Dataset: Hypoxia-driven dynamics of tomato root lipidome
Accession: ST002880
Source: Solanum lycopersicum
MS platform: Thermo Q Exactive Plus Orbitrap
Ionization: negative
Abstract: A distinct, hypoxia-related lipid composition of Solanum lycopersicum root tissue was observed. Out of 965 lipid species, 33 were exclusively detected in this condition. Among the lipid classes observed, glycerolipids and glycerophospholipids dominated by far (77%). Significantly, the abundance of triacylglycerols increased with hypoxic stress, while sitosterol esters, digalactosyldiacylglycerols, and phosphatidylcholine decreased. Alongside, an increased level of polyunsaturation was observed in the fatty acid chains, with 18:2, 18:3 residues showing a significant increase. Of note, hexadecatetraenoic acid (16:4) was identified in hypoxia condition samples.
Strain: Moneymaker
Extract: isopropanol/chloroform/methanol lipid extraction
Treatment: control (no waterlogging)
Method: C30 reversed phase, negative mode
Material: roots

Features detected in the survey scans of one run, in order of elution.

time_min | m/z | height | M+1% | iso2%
20.62 | 737.5942 | 1.7e5 | 39 | -
20.62 | 956.6655 | 1.3e5 | 51 | 20
20.62 | 483.1958 | 1.2e5 | 33 | -
20.62 | 814.5885 | 7.3e4 | 72 | -
20.62 | 116.9687 | 6.8e4 | - | -
20.62 | 236.9299 | 6.1e4 | - | -
20.62 | 144.9796 | 5.6e4 | - | -
20.64 | 112.9807 | 2.0e5 | - | -
20.64 | 879.6357 | 1.3e5 | 76 | 36
20.64 | 115.9152 | 1.2e5 | - | -
20.64 | 783.6001 | 1.1e5 | - | -
20.67 | 313.0788 | 9.2e4 | - | -
20.67 | 165.0399 | 9.0e4 | - | -
20.67 | 239.0595 | 8.1e4 | - | -
20.70 | 763.6092 | 7.7e4 | - | -
20.72 | 134.8934 | 5.1e5 | - | -
20.72 | 898.6542 | 1.4e5 | 57 | -
20.75 | 870.6223 | 2.0e5 | 54 | -
20.75 | 853.6200 | 6.6e4 | 49 | -
20.78 | 712.6101 | 3.4e5 | 42 | 12
20.78 | 780.5973 | 2.9e5 | 35 | -
20.78 | 826.5873 | 2.9e5 | 63 | 22
20.80 | 158.8921 | 7.9e4 | - | -
20.83 | 188.8870 | 1.4e5 | - | -
20.83 | 187.8880 | 1.3e5 | - | -
20.83 | 467.4469 | 1.0e5 | 49 | -
20.83 | 127.0388 | 9.4e4 | - | -
20.83 | 144.9168 | 6.0e4 | - | -
20.86 | 772.5862 | 1.5e5 | 41 | 20
20.88 | 112.9883 | 2.3e5 | - | -
20.88 | 113.0239 | 1.6e5 | - | -
20.91 | 551.1987 | 2.7e5 | 29 | -
20.91 | 112.9457 | 1.8e5 | - | -
20.91 | 810.6008 | 1.2e5 | 56 | -
20.91 | 112.9977 | 8.3e4 | - | -
20.98 | 299.9191 | 6.8e4 | - | -
21.01 | 248.9603 | 1.4e5 | - | -
21.01 | 840.6127 | 9.3e4 | 62 | -
21.04 | 112.9802 | 2.2e5 | - | -
21.04 | 112.9976 | 9.3e4 | - | -
21.04 | 332.8266 | 6.8e4 | - | -
21.06 | 666.6046 | 5.7e4 | - | -
21.09 | 527.4471 | 1.9e5 | 44 | -
21.09 | 867.6356 | 1.1e5 | 70 | -
21.09 | 330.8570 | 9.4e4 | - | -
21.12 | 872.6836 | 4.1e5 | 46 | 13
21.12 | 113.0229 | 2.9e5 | - | -
21.12 | 159.0388 | 1.1e5 | - | -
21.12 | 986.6597 | 6.9e4 | 77 | -
21.12 | 214.9088 | 6.9e4 | - | -
21.14 | 798.6018 | 1.4e5 | 48 | -
21.14 | 115.9154 | 1.1e5 | - | -
21.14 | 333.8560 | 1.0e5 | - | -
21.14 | 158.8922 | 7.8e4 | - | -
21.14 | 294.9503 | 7.5e4 | - | -
21.14 | 116.9677 | 7.4e4 | - | -
21.17 | 200.8582 | 4.0e5 | - | -
21.17 | 336.8557 | 1.6e5 | - | -
21.17 | 157.9000 | 1.2e5 | - | -
21.17 | 334.8546 | 1.1e5 | - | -
21.17 | 146.9379 | 5.8e4 | - | -
21.17 | 274.8960 | 5.6e4 | - | -
21.20 | 136.8904 | 2.0e5 | - | -
21.20 | 259.9007 | 1.8e5 | - | -
21.20 | 199.8504 | 1.6e5 | - | -
21.20 | 115.9236 | 1.3e5 | - | -
21.20 | 158.9814 | 1.1e5 | - | -
21.20 | 637.5890 | 1.1e5 | - | -
21.20 | 201.8584 | 1.0e5 | - | -
21.20 | 144.9282 | 7.4e4 | - | -
21.22 | 160.9173 | 2.7e5 | - | -
21.22 | 112.9806 | 2.5e5 | - | -
21.22 | 118.9351 | 1.6e5 | - | -
21.22 | 102.9305 | 1.5e5 | - | -
21.22 | 115.9153 | 1.2e5 | - | -
21.22 | 335.8561 | 1.0e5 | - | -
21.22 | 158.9083 | 9.2e4 | - | -
21.22 | 192.8897 | 7.9e4 | - | -
21.22 | 144.9164 | 7.7e4 | - | -
21.22 | 115.9405 | 6.9e4 | - | -
21.22 | 332.8552 | 6.9e4 | - | -
21.22 | 629.1269 | 6.5e4 | - | -
21.22 | 116.8857 | 6.0e4 | - | -
21.22 | 260.8991 | 5.3e4 | - | -
21.25 | 130.9277 | 3.0e5 | - | -
21.25 | 696.6152 | 2.7e5 | 52 | 13
21.25 | 764.6025 | 1.9e5 | 40 | 12
21.25 | 134.9206 | 1.7e5 | - | -
21.25 | 160.9900 | 1.1e5 | - | -
21.25 | 127.0388 | 1.0e5 | - | -
21.25 | 135.8936 | 8.0e4 | - | -
21.25 | 116.9237 | 7.6e4 | - | -
21.25 | 338.8577 | 5.7e4 | - | -
21.28 | 824.6190 | 9.2e4 | 56 | -
21.30 | 138.0185 | 2.4e5 | - | -
21.33 | 158.9097 | 9.6e4 | - | -
21.36 | 112.9805 | 2.2e5 | - | -
21.36 | 113.0239 | 1.8e5 | - | -
21.36 | 128.9273 | 1.4e5 | - | -
21.36 | 115.8798 | 8.5e4 | - | -
21.38 | 159.0407 | 1.0e5 | - | -
21.38 | 115.9606 | 9.0e4 | - | -
21.38 | 256.9064 | 7.4e4 | - | -
21.38 | 116.9690 | 5.9e4 | - | -
21.38 | 438.2093 | 5.8e4 | - | -
21.41 | 112.9803 | 2.4e5 | - | -
21.41 | 101.9227 | 1.4e5 | - | -
21.41 | 974.7222 | 1.4e5 | 55 | -
21.41 | 616.5311 | 8.1e4 | - | -
21.41 | 159.9818 | 6.6e4 | - | -
21.41 | 829.6203 | 5.5e4 | 46 | -
21.44 | 984.6451 | 2.2e5 | 80 | 34
21.44 | 557.4941 | 1.7e5 | 57 | -
21.44 | 598.1913 | 1.4e5 | - | -
21.44 | 938.6553 | 1.2e5 | 60 | -
21.44 | 115.9159 | 7.2e4 | - | -
21.44 | 824.6642 | 6.5e4 | - | -
21.44 | 233.9303 | 6.1e4 | - | -
21.46 | 752.6024 | 9.9e4 | 63 | -
21.49 | 146.9221 | 2.3e5 | - | -
21.49 | 112.9976 | 7.4e4 | - | -
21.52 | 684.6151 | 3.0e5 | 45 | 12
21.54 | 947.5314 | 9.1e4 | 67 | 28
21.66 | 116.9217 | 5.8e4 | - | -
21.66 | 650.6090 | 5.4e4 | - | -
21.66 | 246.8236 | 5.3e4 | - | -
21.68 | 583.1363 | 8.7e4 | 38 | -
21.71 | 112.9803 | 2.1e5 | - | -
21.71 | 342.8550 | 1.7e5 | - | -
21.71 | 900.6706 | 1.5e5 | 51 | -
21.71 | 146.9265 | 1.2e5 | - | -
21.71 | 115.9149 | 1.0e5 | - | -
21.71 | 164.8945 | 9.6e4 | - | -
21.71 | 119.9230 | 7.9e4 | - | -
21.71 | 294.9504 | 6.6e4 | - | -
21.71 | 340.8595 | 6.3e4 | - | -
21.71 | 882.6228 | 6.0e4 | - | -
21.71 | 552.2022 | 5.3e4 | - | -
21.74 | 138.0185 | 2.7e5 | - | -
21.74 | 259.9007 | 2.1e5 | - | -
21.74 | 112.9459 | 1.7e5 | - | -
21.74 | 113.0238 | 1.6e5 | - | -
21.74 | 199.8504 | 1.6e5 | - | -
21.74 | 303.8986 | 1.5e5 | 24 | -
21.74 | 902.6946 | 1.2e5 | 57 | 21
21.74 | 201.8585 | 1.1e5 | - | -
21.74 | 159.0407 | 8.9e4 | - | -
21.74 | 180.9724 | 8.9e4 | - | -
21.74 | 135.8936 | 7.6e4 | - | -
21.74 | 417.8759 | 6.2e4 | - | -
21.74 | 332.8553 | 5.4e4 | - | -
21.74 | 260.8992 | 5.4e4 | - | -
21.76 | 226.9781 | 4.3e5 | - | -
21.76 | 200.8582 | 4.2e5 | - | -
21.76 | 113.0230 | 2.7e5 | - | -
21.76 | 341.8574 | 1.4e5 | - | -
21.76 | 333.8560 | 1.3e5 | - | -
21.76 | 330.8570 | 1.2e5 | - | -
21.76 | 256.9062 | 1.2e5 | - | -
21.76 | 334.8547 | 1.1e5 | - | -
21.76 | 335.8562 | 8.8e4 | - | -
21.76 | 338.8578 | 7.5e4 | - | -
21.76 | 332.8265 | 6.9e4 | - | -
21.76 | 274.8960 | 6.5e4 | - | -
21.76 | 144.9282 | 5.9e4 | - | -
21.76 | 158.9897 | 5.3e4 | - | -
21.79 | 336.8557 | 1.6e5 | - | -
21.79 | 248.9603 | 1.2e5 | - | -
21.79 | 158.8921 | 9.7e4 | - | -
21.79 | 112.9976 | 9.2e4 | - | -
21.79 | 196.8538 | 5.3e4 | - | -
21.82 | 912.6701 | 2.5e5 | 62 | 19
21.82 | 884.6385 | 1.6e5 | 59 | 19
21.82 | 115.9153 | 1.0e5 | - | -
21.82 | 160.9345 | 7.0e4 | - | -
21.82 | 209.8493 | 5.4e4 | - | -
21.84 | 161.8930 | 1.1e5 | - | -
21.84 | 212.8491 | 6.7e4 | - | -
21.87 | 115.9605 | 8.7e4 | - | -
21.90 | 124.9901 | 5.4e4 | - | -
21.92 | 158.9674 | 1.1e5 | - | -
21.92 | 228.9938 | 8.4e4 | - | -
21.92 | 116.9689 | 6.3e4 | - | -
21.92 | 116.8868 | 5.9e4 | - | -
21.92 | 105.0179 | 5.8e4 | - | -
21.95 | 794.6131 | 5.1e5 | 46 | -
21.95 | 680.6183 | 1.6e5 | 31 | -
21.95 | 239.0595 | 1.4e5 | - | -
21.95 | 165.0399 | 1.1e5 | - | -
21.95 | 115.8793 | 8.9e4 | - | -
21.95 | 112.9977 | 8.5e4 | - | -
21.95 | 158.9104 | 7.8e4 | - | -
21.95 | 716.5969 | 6.3e4 | - | -
21.98 | 313.0786 | 8.9e4 | - | -
21.98 | 223.0279 | 5.8e4 | - | -
22.03 | 112.9803 | 2.3e5 | - | -
22.06 | 854.6281 | 1.0e5 | - | -
22.11 | 146.9222 | 2.6e5 | - | -
22.11 | 113.0235 | 2.3e5 | - | -
22.11 | 112.9976 | 7.2e4 | - | -
22.14 | 884.6856 | 2.0e5 | 52 | -
22.15 | 843.6355 | 8.7e4 | 76 | -
22.17 | 112.9975 | 7.9e4 | - | -
22.22 | 855.6355 | 2.4e5 | 52 | 13
22.22 | 341.2401 | 7.4e4 | - | -
22.24 | 294.9503 | 6.4e4 | - | -
22.24 | 817.6205 | 5.3e4 | - | -
22.27 | 812.6176 | 5.1e5 | 55 | 14
22.27 | 121.0282 | 2.9e5 | - | -
22.27 | 698.6309 | 1.2e5 | 52 | -
22.27 | 680.6200 | 5.6e4 | - | -
22.30 | 113.0240 | 1.6e5 | - | -
22.30 | 201.8584 | 7.4e4 | - | -
22.32 | 200.8582 | 3.3e5 | - | -
22.32 | 551.1988 | 2.4e5 | 25 | -
22.32 | 114.9885 | 1.6e5 | - | -
22.32 | 259.9007 | 1.6e5 | - | -
22.32 | 218.8775 | 1.5e5 | - | -
22.32 | 184.8890 | 1.3e5 | - | -
22.32 | 330.8569 | 1.2e5 | - | -
22.32 | 115.9151 | 9.9e4 | - | -
22.32 | 407.1689 | 9.3e4 | - | -
22.32 | 338.8576 | 7.1e4 | - | -
22.32 | 256.9063 | 6.4e4 | - | -
22.32 | 332.8553 | 5.9e4 | - | -
22.35 | 134.8934 | 4.8e5 | - | -
22.35 | 112.9803 | 2.0e5 | - | -
22.35 | 336.8556 | 1.7e5 | - | -
22.35 | 224.8799 | 1.6e5 | - | -
22.35 | 134.9206 | 1.5e5 | - | -
22.35 | 199.8504 | 1.4e5 | - | -
22.35 | 334.8548 | 1.2e5 | - | -
22.35 | 333.8559 | 1.2e5 | - | -
22.35 | 303.8984 | 1.1e5 | - | -
22.35 | 583.1365 | 8.9e4 | 51 | -
22.35 | 257.9085 | 8.6e4 | - | -
22.35 | 335.8562 | 8.3e4 | - | -
22.35 | 115.8797 | 8.0e4 | - | -
22.35 | 189.8882 | 7.6e4 | - | -
22.35 | 194.0351 | 7.6e4 | - | -
22.35 | 160.9345 | 7.1e4 | - | -
22.35 | 183.8970 | 5.9e4 | - | -
22.35 | 119.9230 | 5.8e4 | - | -
22.35 | 210.8481 | 5.7e4 | - | -
22.35 | 214.9088 | 5.5e4 | - | -
22.35 | 629.1268 | 5.4e4 | 44 | -
22.38 | 437.2057 | 2.2e5 | 27 | -
22.38 | 112.9458 | 1.9e5 | - | -
22.38 | 127.0387 | 9.5e4 | - | -
22.38 | 158.8922 | 8.1e4 | - | -
22.38 | 645.1813 | 7.2e4 | - | -
22.40 | 597.1887 | 3.4e5 | - | -
22.40 | 710.6310 | 1.8e5 | 52 | -
22.40 | 778.6187 | 1.2e5 | 51 | -
22.40 | 353.2124 | 1.2e5 | - | -
22.40 | 483.1959 | 9.1e4 | - | -
22.40 | 206.8827 | 8.3e4 | - | -
22.43 | 571.5097 | 9.8e4 | 43 | -
22.43 | 212.8490 | 5.3e4 | - | -
22.46 | 112.9448 | 1.8e5 | - | -
22.48 | 226.9781 | 3.9e5 | - | -
22.48 | 112.9809 | 1.9e5 | - | -
22.48 | 158.9691 | 1.0e5 | - | -
22.48 | 115.9149 | 8.0e4 | - | -
22.48 | 883.6523 | 6.2e4 | - | -
22.48 | 416.2273 | 5.3e4 | - | -
22.51 | 888.6698 | 1.2e5 | 62 | -
22.51 | 808.6290 | 7.8e4 | 52 | -
22.56 | 843.6358 | 3.6e5 | 59 | 17
22.56 | 146.9222 | 2.7e5 | - | -
22.62 | 976.7376 | 2.2e5 | 61 | 21
22.62 | 112.9799 | 1.6e5 | - | -
22.62 | 371.2240 | 1.0e5 | - | -
22.64 | 740.6414 | 1.3e5 | 53 | -
22.67 | 698.6310 | 8.7e4 | 64 | -
22.67 | 961.5476 | 6.0e4 | 71 | -
22.69 | 112.9802 | 1.9e5 | - | -
22.69 | 854.6185 | 1.1e5 | 64 | -
22.69 | 158.9108 | 5.7e4 | - | -
22.69 | 115.8797 | 5.5e4 | - | -
22.72 | 139.0025 | 1.3e5 | - | -
22.75 | 336.8557 | 2.9e5 | 11 | 42
22.75 | 113.0229 | 2.5e5 | - | -
22.75 | 644.1805 | 1.8e5 | - | -
22.75 | 334.8548 | 1.8e5 | - | -
22.75 | 157.9000 | 1.7e5 | - | -
22.75 | 330.8570 | 1.7e5 | - | -
22.75 | 210.9159 | 1.3e5 | - | -
22.75 | 335.8561 | 1.3e5 | - | -
22.75 | 765.6249 | 1.0e5 | 78 | -
22.75 | 811.6306 | 7.4e4 | - | -
22.75 | 208.8483 | 5.8e4 | - | -
22.75 | 211.8497 | 5.3e4 | - | -
22.77 | 383.2593 | 4.0e5 | 30 | -
22.77 | 136.8904 | 4.0e5 | - | -
22.77 | 259.9006 | 2.9e5 | - | -
22.77 | 160.9173 | 2.9e5 | - | -
22.77 | 916.7100 | 2.4e5 | 61 | 19
22.77 | 333.8560 | 2.0e5 | - | -
22.77 | 199.8504 | 2.0e5 | - | -
22.77 | 256.9062 | 1.8e5 | - | -
22.77 | 228.9054 | 1.8e5 | - | -
22.77 | 201.8584 | 1.7e5 | - | -
22.77 | 248.9603 | 1.4e5 | - | -
22.77 | 274.8959 | 1.4e5 | 18 | -
22.77 | 303.8985 | 1.4e5 | - | -
22.77 | 135.8936 | 1.3e5 | - | -
22.77 | 210.8484 | 1.2e5 | - | -
22.77 | 209.8493 | 1.1e5 | - | -
22.77 | 332.8548 | 1.1e5 | - | -
22.77 | 206.8502 | 9.7e4 | - | -
22.77 | 115.9228 | 9.3e4 | - | -
22.77 | 198.8637 | 8.9e4 | - | -
22.77 | 260.8992 | 8.7e4 | - | -
22.77 | 280.8983 | 8.3e4 | - | -
22.77 | 194.8775 | 7.8e4 | - | -
22.77 | 132.8990 | 6.7e4 | - | -
22.77 | 183.8971 | 6.7e4 | - | -
22.77 | 137.8906 | 6.4e4 | - | -
22.77 | 196.8783 | 6.4e4 | - | -
22.77 | 242.9056 | 6.4e4 | - | -
22.77 | 116.9306 | 6.2e4 | - | -
22.77 | 144.9282 | 6.2e4 | - | -
22.77 | 214.8460 | 5.3e4 | - | -
22.77 | 240.8249 | 5.2e4 | - | -
22.80 | 810.5563 | 1.3e5 | 51 | -
22.80 | 822.6144 | 9.5e4 | - | -
22.80 | 150.8885 | 7.8e4 | - | -
22.80 | 251.8853 | 6.3e4 | - | -
22.80 | 214.8510 | 5.9e4 | - | -
22.80 | 800.5269 | 5.7e4 | - | -
22.80 | 727.6213 | 5.3e4 | - | -
22.83 | 115.9152 | 9.3e4 | - | -
22.83 | 700.6018 | 8.4e4 | 49 | -
22.85 | 898.6544 | 2.3e5 | 50 | 14
22.85 | 146.9220 | 2.2e5 | - | -
22.85 | 664.6227 | 1.1e5 | 41 | -
22.88 | 370.2219 | 4.3e5 | - | -
22.88 | 415.2240 | 1.8e5 | - | -
22.88 | 869.6520 | 8.2e4 | 47 | -
22.91 | 127.0388 | 8.7e4 | - | -
22.96 | 130.9277 | 2.8e5 | - | -
22.96 | 881.6515 | 2.6e5 | 61 | 22
22.96 | 158.9677 | 1.2e5 | - | -
22.96 | 176.9124 | 1.1e5 | - | -
22.96 | 728.6411 | 8.8e4 | 38 | -
22.96 | 294.9503 | 7.2e4 | - | -
22.96 | 842.6183 | 5.3e4 | - | -
22.99 | 112.9803 | 2.1e5 | - | -
22.99 | 143.0702 | 1.6e5 | - | -
22.99 | 884.6383 | 1.1e5 | 66 | -
22.99 | 115.9159 | 1.1e5 | - | -
22.99 | 144.9294 | 5.3e4 | - | -
23.02 | 118.9228 | 5.0e5 | - | -
23.02 | 226.9781 | 4.0e5 | - | -
23.02 | 160.8916 | 1.5e5 | - | -
23.02 | 115.9152 | 1.2e5 | - | -
23.02 | 115.8784 | 1.0e5 | - | -
23.02 | 158.9103 | 9.9e4 | - | -
23.02 | 407.1688 | 9.5e4 | 27 | -
23.02 | 116.8858 | 7.0e4 | - | -
23.02 | 158.8921 | 6.3e4 | - | -
23.02 | 119.9230 | 6.3e4 | - | -
23.04 | 112.9448 | 2.0e5 | - | -
23.07 | 800.6178 | 2.7e5 | 40 | 13
23.07 | 112.9805 | 2.3e5 | - | -
23.07 | 740.6412 | 1.4e5 | 54 | -
23.07 | 854.6192 | 9.4e4 | 49 | -
23.07 | 808.6291 | 9.3e4 | 47 | -
23.07 | 299.9191 | 7.6e4 | - | -
23.10 | 101.6330 | 5.3e4 | - | -
23.12 | 239.0595 | 1.4e5 | - | -
23.12 | 313.0788 | 9.3e4 | - | -
23.12 | 165.0399 | 8.3e4 | - | -
23.12 | 223.0279 | 7.2e4 | - | -
23.15 | 146.9221 | 2.5e5 | - | -
23.15 | 112.9875 | 1.9e5 | - | -
23.18 | 112.9459 | 1.8e5 | - | -
23.20 | 231.9314 | 3.3e5 | - | -
23.23 | 130.9277 | 2.0e5 | - | -
23.23 | 981.7171 | 5.5e4 | 48 | -
23.26 | 103.0386 | 1.9e5 | - | -
23.26 | 332.8550 | 1.5e5 | - | -
23.26 | 127.0387 | 8.8e4 | - | -
23.26 | 211.8499 | 8.2e4 | - | -
23.26 | 196.8538 | 7.9e4 | - | -
23.26 | 246.8236 | 6.6e4 | - | -
23.26 | 144.9279 | 6.1e4 | - | -
23.26 | 174.8601 | 6.1e4 | - | -
23.28 | 136.8904 | 5.2e5 | - | -
23.28 | 224.8798 | 4.2e5 | - | -
23.28 | 336.8557 | 4.1e5 | 11 | 38
23.28 | 190.8876 | 4.1e5 | - | -
23.28 | 221.8783 | 3.6e5 | - | -
23.28 | 118.9255 | 3.5e5 | - | -
23.28 | 218.8774 | 3.4e5 | - | -
23.28 | 162.8924 | 3.0e5 | 10 | 21
23.28 | 334.8547 | 2.8e5 | - | -
23.28 | 212.8491 | 2.7e5 | - | -
23.28 | 188.8870 | 2.6e5 | - | -
